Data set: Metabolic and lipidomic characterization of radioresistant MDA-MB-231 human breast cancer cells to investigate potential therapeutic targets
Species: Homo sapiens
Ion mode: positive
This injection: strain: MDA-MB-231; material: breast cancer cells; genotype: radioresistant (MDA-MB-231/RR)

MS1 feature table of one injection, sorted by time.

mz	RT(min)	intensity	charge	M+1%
806.4	0.92	1.8e4	-	-
630.7	0.92	1.7e4	-	-
944.1	0.92	1.7e4	-	-
1035.5	0.92	2.9e4	-	-
1069.9	0.92	2.3e4	-	-
623.4	0.92	2.1e4	-	-
640.1	0.92	2.1e4	-	-
827.3	0.92	1.7e4	-	-
641.4	0.92	2.0e4	-	-
707.4	0.92	1.7e4	-	-
523.1	0.92	1.7e4	-	-
746.5	0.93	3.2e4	-	-
1035.0	0.93	2.5e4	-	-
1043.9	0.93	2.5e4	-	-
798.8	0.93	2.4e4	-	-
704.1	0.93	2.3e4	1	69
748.5	0.93	1.9e4	-	-
1168.1	0.93	1.8e4	-	-
703.4	0.93	3.0e4	-	-
810.5	0.93	2.5e4	-	-
834.2	0.93	2.3e4	-	-
684.9	0.93	2.2e4	-	-
522.7	0.93	2.0e4	-	-
734.2	0.93	1.8e4	-	-
747.0	0.93	1.7e4	-	-
832.9	0.93	3.2e4	-	-
832.6	0.93	2.5e4	-	-
782.7	0.93	2.3e4	-	-
616.8	0.93	2.1e4	-	-
826.0	0.93	2.0e4	-	-
533.2	0.93	2.0e4	-	-
1071.3	0.93	1.8e4	-	-
742.4	0.93	1.7e4	-	-
793.7	0.93	1.7e4	-	-
1039.0	0.93	1.6e4	-	-
780.0	0.93	1.6e4	-	-
832.9	0.93	3.0e4	-	-
808.7	0.93	2.6e4	1	67
744.5	0.93	2.0e4	-	-
806.2	0.93	1.9e4	-	-
766.3	0.93	1.8e4	-	-
1027.3	0.93	1.8e4	-	-
706.3	0.93	1.7e4	-	-
703.1	0.93	1.7e4	-	-
579.5	0.94	2.5e4	-	-
626.5	0.94	2.3e4	-	-
794.7	0.94	2.1e4	-	-
763.9	0.94	2.0e4	-	-
1054.6	0.94	1.8e4	-	-
599.6	0.94	1.7e4	-	-
688.4	0.94	1.6e4	-	-
825.0	0.94	2.3e4	-	-
824.0	0.94	2.1e4	-	-
718.3	0.94	1.9e4	-	-
686.4	0.94	1.8e4	-	-
563.6	0.94	1.7e4	-	-
688.1	0.94	1.7e4	1	63
773.7	0.94	1.7e4	-	-
587.1	0.94	2.3e4	-	-
606.5	0.94	2.3e4	-	-
811.6	0.94	2.0e4	1	59
794.4	0.94	1.9e4	-	-
702.2	0.94	1.9e4	-	-
1042.6	0.94	1.7e4	-	-
610.2	0.94	2.9e4	-	-
706.5	0.94	2.3e4	-	-
780.3	0.94	2.0e4	-	-
835.6	0.94	1.9e4	-	-
684.3	0.94	1.9e4	-	-
777.3	0.94	1.7e4	-	-
895.6	0.94	3.3e4	-	-
596.0	0.94	2.7e4	-	-
742.5	0.94	1.9e4	1	72
616.2	0.94	1.8e4	-	-
793.2	0.94	1.7e4	-	-
1155.7	0.94	1.7e4	-	-
734.6	0.95	2.9e4	-	-
796.2	0.95	2.2e4	-	-
592.0	0.95	2.8e4	-	-
823.8	0.95	2.4e4	-	-
812.5	0.95	2.1e4	-	-
628.5	0.95	1.9e4	-	-
507.6	0.95	3.4e4	-	-
746.3	0.95	3.3e4	-	-
718.5	0.95	3.0e4	-	-
612.0	0.95	2.8e4	-	-
780.7	0.95	1.8e4	-	-
851.0	0.95	1.7e4	-	-
537.1	0.95	1.7e4	-	-
784.9	0.95	2.8e4	-	-
613.0	0.95	2.6e4	-	-
584.4	0.95	2.4e4	-	-
775.9	0.95	2.1e4	-	-
809.3	0.95	2.0e4	-	-
790.8	0.95	2.0e4	-	-
833.8	0.95	1.9e4	-	-
704.7	0.95	1.9e4	1	54
821.5	0.95	1.8e4	-	-
598.4	0.95	1.8e4	-	-
798.7	0.95	3.4e4	-	-
805.4	0.95	3.0e4	-	-
704.5	0.95	2.4e4	-	-
616.6	0.95	2.4e4	-	-
1037.4	0.95	2.3e4	-	-
1056.9	0.95	2.2e4	-	-
684.0	0.95	2.2e4	-	-
825.6	0.95	1.9e4	-	-
598.8	0.95	1.9e4	-	-
633.1	0.95	1.7e4	-	-
814.2	0.95	1.6e4	-	-
791.1	0.95	1.6e4	-	-
733.6	0.96	2.8e4	-	-
1034.6	0.96	2.2e4	-	-
1043.5	0.96	1.9e4	1	69
769.4	0.96	1.9e4	-	-
1039.6	0.96	1.7e4	-	-
828.7	0.96	1.7e4	-	-
609.7	0.96	3.2e4	-	-
821.0	0.96	2.6e4	-	-
508.8	0.96	1.8e4	-	-
590.6	0.96	2.0e4	-	-
564.2	0.96	2.0e4	-	-
764.1	0.96	1.9e4	-	-
671.6	0.96	1.8e4	-	-
1072.3	0.96	1.8e4	-	-
1058.4	0.96	1.7e4	1	72
1014.9	0.96	1.7e4	-	-
576.2	0.96	2.1e4	-	-
808.3	0.96	2.0e4	-	-
1045.8	0.96	1.8e4	-	-
671.1	0.96	2.1e4	-	-
814.4	0.96	2.0e4	-	-
721.4	0.96	1.9e4	1	68
776.3	0.96	1.9e4	-	-
581.2	0.96	1.8e4	-	-
1055.7	0.96	1.7e4	-	-
762.8	0.97	2.6e4	-	-
613.2	0.97	2.2e4	-	-
747.0	0.97	2.1e4	-	-
1035.4	0.97	1.8e4	-	-
1070.1	0.97	1.7e4	-	-
985.3	0.97	2.5e4	1	78
834.0	0.97	2.1e4	-	-
1169.5	0.97	2.1e4	1	64
693.1	0.97	1.9e4	1	55
831.5	0.97	1.8e4	-	-
984.5	0.97	1.6e4	-	-
1169.3	0.97	2.1e4	1	64
811.4	0.97	2.0e4	-	-
1053.7	0.97	2.0e4	-	-
606.6	0.97	2.0e4	-	-
894.3	0.97	1.8e4	-	-
826.7	0.97	1.8e4	-	-
718.8	0.97	1.7e4	-	-
781.0	0.97	1.7e4	-	-
896.2	0.97	3.2e4	-	-
703.5	0.97	2.9e4	-	-
822.7	0.97	2.3e4	-	-
685.3	0.97	2.2e4	-	-
830.1	0.97	2.0e4	-	-
533.3	0.97	1.7e4	-	-
507.8	0.97	3.3e4	-	-
817.4	0.97	3.2e4	-	-
624.0	0.97	2.6e4	-	-
785.4	0.97	2.4e4	-	-
1036.2	0.97	2.0e4	-	-
828.8	0.97	1.9e4	-	-
750.3	0.97	1.8e4	-	-
730.5	0.98	2.3e4	-	-
629.1	0.98	2.1e4	-	-
814.4	0.98	2.0e4	-	-
614.2	0.98	2.0e4	-	-
835.3	0.98	1.8e4	-	-
644.8	0.98	1.7e4	-	-
752.4	0.98	1.7e4	-	-
642.1	0.98	1.6e4	-	-
1014.5	0.98	2.9e4	-	-
686.2	0.98	2.2e4	-	-
617.0	0.98	2.1e4	-	-
1045.3	0.98	2.0e4	-	-
606.7	0.98	1.9e4	-	-
1039.3	0.98	1.9e4	-	-
748.3	0.98	1.7e4	-	-
586.1	0.98	3.0e4	-	-
768.7	0.98	2.2e4	-	-
795.8	0.98	1.9e4	-	-
1058.5	0.98	1.7e4	-	-
647.0	0.98	1.7e4	-	-
733.4	0.98	2.8e4	-	-
817.8	0.98	2.8e4	-	-
1040.3	0.98	2.5e4	-	-
823.4	0.98	2.3e4	-	-
781.4	0.98	2.0e4	-	-
707.3	0.98	1.9e4	-	-
721.1	0.98	1.9e4	-	-
707.9	0.98	1.8e4	-	-
705.0	0.98	1.7e4	-	-
1026.5	0.98	1.6e4	-	-
824.9	0.98	2.7e4	1	62
805.4	0.98	2.6e4	-	-
625.0	0.98	2.5e4	-	-
744.4	0.98	2.2e4	-	-
591.1	0.98	2.1e4	-	-
811.0	0.98	2.0e4	-	-
606.3	0.98	1.8e4	-	-
639.4	0.98	1.8e4	-	-
631.3	0.98	1.8e4	-	-
586.2	0.99	3.1e4	-	-
1033.7	0.99	1.7e4	-	-
850.6	0.99	1.6e4	-	-
768.4	0.99	2.7e4	-	-
687.1	0.99	2.4e4	-	-
834.5	0.99	2.3e4	-	-
772.5	0.99	2.2e4	-	-
628.2	0.99	1.8e4	-	-
766.3	0.99	1.8e4	-	-
817.8	0.99	2.8e4	-	-
815.0	0.99	2.6e4	-	-
625.2	0.99	2.5e4	-	-
783.6	0.99	2.0e4	-	-
793.3	0.99	1.9e4	-	-
791.3	0.99	1.8e4	-	-
774.8	0.99	2.7e4	-	-
808.5	0.99	2.5e4	-	-
774.4	0.99	2.1e4	-	-
783.4	0.99	2.1e4	-	-
735.5	0.99	2.1e4	-	-
812.9	0.99	1.9e4	-	-
747.2	0.99	1.8e4	-	-
1168.4	0.99	1.7e4	-	-
817.1	1.00	3.4e4	-	-
587.2	1.00	2.4e4	-	-
824.7	1.00	2.2e4	-	-
807.4	1.00	1.9e4	-	-
811.5	1.00	1.9e4	-	-
895.9	1.00	3.4e4	1	87
799.7	1.00	3.0e4	-	-
1041.7	1.00	1.9e4	-	-
627.1	1.00	2.8e4	-	-
685.3	1.00	2.2e4	-	-
735.2	1.00	2.1e4	-	-
985.9	1.00	1.9e4	-	-
580.2	1.00	1.9e4	-	-
522.8	1.00	1.8e4	-	-
1169.1	1.00	1.7e4	-	-
843.3	1.00	1.6e4	-	-
532.0	1.00	3.1e4	-	-
507.2	1.00	2.4e4	-	-
622.7	1.00	2.1e4	-	-
579.8	1.00	1.9e4	-	-
642.3	1.00	1.7e4	-	-
784.6	1.00	3.0e4	-	-
774.9	1.00	2.7e4	-	-
562.9	1.00	2.6e4	-	-
687.9	1.00	2.4e4	1	65
704.6	1.00	2.0e4	-	-
840.4	1.00	2.0e4	-	-
564.2	1.00	1.8e4	-	-
565.1	1.00	1.8e4	-	-
639.5	1.00	1.8e4	-	-
812.4	1.00	1.8e4	-	-
808.5	1.01	2.4e4	1	69
834.6	1.01	2.3e4	-	-
617.0	1.01	2.0e4	-	-
591.3	1.01	1.9e4	-	-
921.5	1.01	1.8e4	-	-
656.7	1.01	1.7e4	-	-
702.8	1.01	1.6e4	-	-
470.0	1.01	1.6e4	-	-
829.0	1.01	1.6e4	-	-
532.2	1.01	3.3e4	-	-
798.8	1.01	3.1e4	-	-
744.6	1.01	1.8e4	-	-
813.2	1.01	1.7e4	-	-
825.5	1.01	1.7e4	-	-
626.0	1.01	2.0e4	-	-
986.4	1.01	2.0e4	-	-
773.0	1.01	1.8e4	-	-
807.5	1.01	1.7e4	-	-
960.4	1.01	1.7e4	-	-
746.8	1.01	2.6e4	-	-
686.1	1.01	2.5e4	-	-
718.3	1.01	2.3e4	-	-
508.6	1.01	2.1e4	-	-
1035.2	1.01	2.0e4	-	-
704.7	1.01	1.8e4	-	-
733.0	1.01	2.7e4	-	-
766.4	1.01	2.1e4	-	-
1042.8	1.01	2.1e4	-	-
564.2	1.01	1.8e4	-	-
1168.0	1.01	1.8e4	-	-
639.2	1.01	1.7e4	-	-
662.5	1.01	1.7e4	-	-
576.9	1.02	2.5e4	-	-
592.1	1.02	2.3e4	-	-
762.7	1.02	2.3e4	-	-
791.0	1.02	2.2e4	-	-
828.6	1.02	1.9e4	-	-
836.2	1.02	1.8e4	-	-
1036.2	1.02	2.9e4	1	70
734.5	1.02	2.7e4	-	-
1027.8	1.02	2.6e4	1	49
784.4	1.02	2.5e4	-	-
641.2	1.02	2.5e4	-	-
783.8	1.02	2.1e4	-	-
777.4	1.02	2.0e4	-	-
718.6	1.02	1.8e4	-	-
812.1	1.02	1.8e4	-	-
598.1	1.02	1.7e4	-	-
1072.4	1.02	1.7e4	-	-
789.4	1.02	3.0e4	-	-
792.2	1.02	2.4e4	-	-
706.5	1.02	2.4e4	-	-
615.6	1.02	1.8e4	-	-
685.7	1.02	1.7e4	-	-
590.4	1.02	1.7e4	-	-
645.0	1.02	1.6e4	-	-
795.1	1.02	1.6e4	-	-
782.5	1.02	3.0e4	-	-
896.6	1.02	2.6e4	-	-
595.5	1.02	2.1e4	-	-
1070.2	1.02	2.1e4	-	-
485.0	1.02	1.9e4	-	-
1008.5	1.02	1.9e4	-	-
622.4	1.02	1.9e4	-	-
825.7	1.02	1.8e4	-	-
772.6	1.02	1.7e4	-	-
814.7	1.02	3.0e4	-	-
615.1	1.02	2.8e4	-	-
734.3	1.02	2.4e4	-	-
613.6	1.02	2.0e4	-	-
987.4	1.02	1.7e4	-	-
1168.4	1.02	1.7e4	-	-
828.2	1.02	1.7e4	-	-
762.6	1.03	3.1e4	1	48
985.4	1.03	2.7e4	-	-
797.8	1.03	2.2e4	-	-
658.2	1.03	2.0e4	-	-
806.5	1.03	1.9e4	-	-
671.5	1.03	1.7e4	-	-
730.7	1.03	1.7e4	-	-
630.5	1.03	1.7e4	-	-
580.9	1.03	1.7e4	-	-
1038.9	1.03	1.7e4	-	-
918.1	1.03	1.6e4	-	-
816.5	1.03	3.4e4	-	-
985.1	1.03	2.7e4	-	-
822.7	1.03	2.6e4	-	-
721.3	1.03	2.5e4	-	-
1035.6	1.03	2.5e4	-	-
829.8	1.03	2.2e4	-	-
684.1	1.03	2.0e4	-	-
747.6	1.03	1.9e4	-	-
984.7	1.03	1.9e4	-	-
719.7	1.03	1.7e4	-	-
785.6	1.03	3.2e4	-	-
895.7	1.03	2.9e4	-	-
595.8	1.03	2.8e4	-	-
687.4	1.03	2.4e4	-	-
792.4	1.03	2.4e4	-	-
640.5	1.03	2.2e4	-	-
504.5	1.03	1.9e4	-	-
813.7	1.03	1.8e4	-	-
596.3	1.03	1.8e4	-	-
586.5	1.03	1.8e4	-	-
608.2	1.03	2.9e4	-	-
833.2	1.03	2.8e4	-	-
730.6	1.03	2.1e4	-	-
1169.3	1.03	2.0e4	-	-
769.3	1.03	1.9e4	-	-
720.0	1.03	1.8e4	-	-
584.2	1.03	1.7e4	-	-
832.9	1.03	2.7e4	-	-
641.5	1.03	2.7e4	-	-
592.2	1.03	2.6e4	-	-
816.3	1.03	2.5e4	-	-
921.3	1.03	1.8e4	-	-
707.6	1.03	1.6e4	-	-
576.6	1.04	2.8e4	-	-
746.5	1.04	2.7e4	-	-
810.6	1.04	2.5e4	-	-
1033.9	1.04	2.4e4	-	-
776.9	1.04	2.2e4	1	73
583.1	1.04	1.9e4	-	-
752.3	1.04	1.7e4	-	-
703.5	1.04	3.0e4	-	-
813.1	1.04	2.1e4	-	-
1014.7	1.04	2.1e4	-	-
905.6	1.04	2.1e4	-	-
631.0	1.04	1.9e4	-	-
596.9	1.04	1.9e4	-	-
776.8	1.04	1.9e4	-	-
825.4	1.04	1.9e4	-	-
702.1	1.04	1.8e4	-	-
685.0	1.04	2.6e4	-	-
612.0	1.04	2.5e4	-	-
822.3	1.04	2.1e4	-	-
629.1	1.04	2.1e4	-	-
782.1	1.04	2.0e4	-	-
1169.5	1.04	1.9e4	-	-
